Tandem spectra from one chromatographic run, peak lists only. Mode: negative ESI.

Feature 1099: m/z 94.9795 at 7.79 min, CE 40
76.9689=1.00
94.9795=0.44

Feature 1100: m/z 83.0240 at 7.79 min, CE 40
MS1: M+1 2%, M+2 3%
51.9409=0.94
55.0547=0.83
56.9912=0.88
60.9885=0.71
68.9100=1.00
69.9480=0.98
83.0242=0.96

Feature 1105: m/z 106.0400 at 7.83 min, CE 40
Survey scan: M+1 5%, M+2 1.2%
52.5970=0.14
65.0133=1.00
66.9189=0.16
77.6352=0.20

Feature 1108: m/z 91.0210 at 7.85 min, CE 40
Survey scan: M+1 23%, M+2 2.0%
50.0025=0.09
59.9664=0.12
74.9896=1.00
75.9612=0.10
91.0210=0.15

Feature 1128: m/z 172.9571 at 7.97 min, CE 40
76.9687=0.09
104.1175=0.04
154.9465=1.00
172.9568=0.14

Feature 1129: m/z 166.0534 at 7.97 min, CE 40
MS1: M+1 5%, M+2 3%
79.9562=0.57
129.1084=0.10
138.9344=0.11
146.0286=0.10
166.0535=1.00

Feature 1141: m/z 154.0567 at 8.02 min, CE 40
77.9871=1.00
89.5725=0.96

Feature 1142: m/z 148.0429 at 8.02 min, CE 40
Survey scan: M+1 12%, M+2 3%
50.0565=0.85
51.9203=0.75
74.0236=1.00
76.4015=0.80
105.6721=0.77

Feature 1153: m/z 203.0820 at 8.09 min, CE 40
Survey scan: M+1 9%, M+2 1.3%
136.9224=0.75
140.9434=0.81
157.1344=0.80
203.0818=1.00

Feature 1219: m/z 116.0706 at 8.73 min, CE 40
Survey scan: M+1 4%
67.3984=0.15
75.0249=0.13
81.1633=0.16
101.9119=0.16
116.0708=1.00

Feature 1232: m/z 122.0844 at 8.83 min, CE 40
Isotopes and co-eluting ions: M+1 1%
81.8316=0.27
122.0848=1.00

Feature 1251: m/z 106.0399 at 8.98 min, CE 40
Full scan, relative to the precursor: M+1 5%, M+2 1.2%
62.6782=0.10
64.0182=0.18
65.0133=0.17
95.4125=0.09
99.1687=0.11
106.0398=1.00

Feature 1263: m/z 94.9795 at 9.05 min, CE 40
76.9689=1.00
94.9795=0.52

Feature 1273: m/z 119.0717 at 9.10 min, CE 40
57.3984=0.11
60.4509=0.12
64.7732=0.15
78.2949=0.15
82.4464=0.14
106.1901=0.13
119.0718=1.00

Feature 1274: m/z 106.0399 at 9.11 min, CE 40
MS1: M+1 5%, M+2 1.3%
51.3098=0.21
65.0134=1.00
69.8387=0.16
72.2401=0.18
88.3901=0.21
89.5488=0.18
96.2825=0.18

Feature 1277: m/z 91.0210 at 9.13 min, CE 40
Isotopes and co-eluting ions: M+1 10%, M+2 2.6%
59.9660=0.10
62.0397=0.09
69.0110=0.08
74.9896=1.00
91.0219=0.10

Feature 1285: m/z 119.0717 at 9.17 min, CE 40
50.5532=0.85
56.1848=0.63
88.3869=1.00

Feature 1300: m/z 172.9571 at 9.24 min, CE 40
76.9690=0.04
142.0130=0.03
154.9465=1.00
172.9570=0.16

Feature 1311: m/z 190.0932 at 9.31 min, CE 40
75.0118=0.16
99.0538=0.19
112.0065=0.11
127.0765=0.37
133.8848=0.15
172.0696=0.62
190.0931=1.00

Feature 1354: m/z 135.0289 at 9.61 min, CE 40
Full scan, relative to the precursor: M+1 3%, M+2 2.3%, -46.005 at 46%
52.6238=0.18
53.2758=0.16
75.0075=1.00
78.2948=0.15
135.0286=0.25

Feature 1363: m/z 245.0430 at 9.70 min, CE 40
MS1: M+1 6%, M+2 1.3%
78.9580=0.71
115.8662=0.73
133.8904=0.74
245.0424=1.00

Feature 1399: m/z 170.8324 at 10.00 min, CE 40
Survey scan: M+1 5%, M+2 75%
56.1194=0.05
60.3412=0.05
63.3952=0.05
67.6542=0.05
74.0952=0.04
78.2956=0.05
88.3885=0.05
157.5954=0.05
170.8323=1.00

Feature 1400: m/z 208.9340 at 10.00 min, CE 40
51.3085=0.85
53.3607=0.66
55.2879=0.60
65.4110=0.61
69.8359=1.00
94.5473=0.61
108.9750=0.74
186.9983=0.83

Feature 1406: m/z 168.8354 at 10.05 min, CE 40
50.6541=0.05
51.3087=0.06
51.3262=0.05
57.2293=0.05
57.9502=0.06
58.2404=0.05
58.3470=0.07
62.6784=0.07
83.1305=0.06
91.4169=0.06
102.1477=0.06
103.7522=0.05
125.7442=0.05
168.8354=1.00

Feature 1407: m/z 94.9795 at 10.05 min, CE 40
62.6778=0.85
70.3081=0.72
78.9658=1.00
88.3470=0.61

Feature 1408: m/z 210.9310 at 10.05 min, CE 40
77.1648=0.86
78.2965=1.00
96.7350=0.85
125.3171=0.93
145.0552=0.84
181.5906=0.97

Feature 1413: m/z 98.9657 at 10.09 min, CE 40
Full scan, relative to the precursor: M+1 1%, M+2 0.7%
56.8848=1.00

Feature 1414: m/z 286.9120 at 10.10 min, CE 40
69.8336=0.23
71.9914=0.15
79.8602=0.18
83.5898=0.18
85.1619=0.17
88.6158=0.16
92.2977=0.15
145.9614=0.17
186.9933=0.20
217.6073=1.00
217.6322=0.39
270.4908=0.18

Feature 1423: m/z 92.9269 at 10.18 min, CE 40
62.6809=0.59
78.2986=0.45
88.3896=0.44
92.9270=1.00

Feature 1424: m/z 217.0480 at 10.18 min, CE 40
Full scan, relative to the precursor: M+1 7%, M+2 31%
53.5915=0.83
54.9319=0.88
56.5480=0.94
83.1605=0.84
96.1542=0.74
127.7414=0.79
133.8169=1.00
140.6500=0.93
181.0692=0.83

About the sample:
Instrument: Thermo Q Exactive Orbitrap
Preparation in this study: DMEM plus 10% FBS, with or without 0.2 mM hydrogen peroxide for 30 min, frozen, extracted with methanol plus amino acid internal standards, dried, reconstituted. ZIC-pHILIC column, Q Exactive Orbitrap.
Run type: medium control
Material: DMEM with 10% fetal bovine serum
Run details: chromatography: HILIC; SeQuant ZIC-pHILIC 5um polymer, 150x2.1mm; group: VEH
Dataset: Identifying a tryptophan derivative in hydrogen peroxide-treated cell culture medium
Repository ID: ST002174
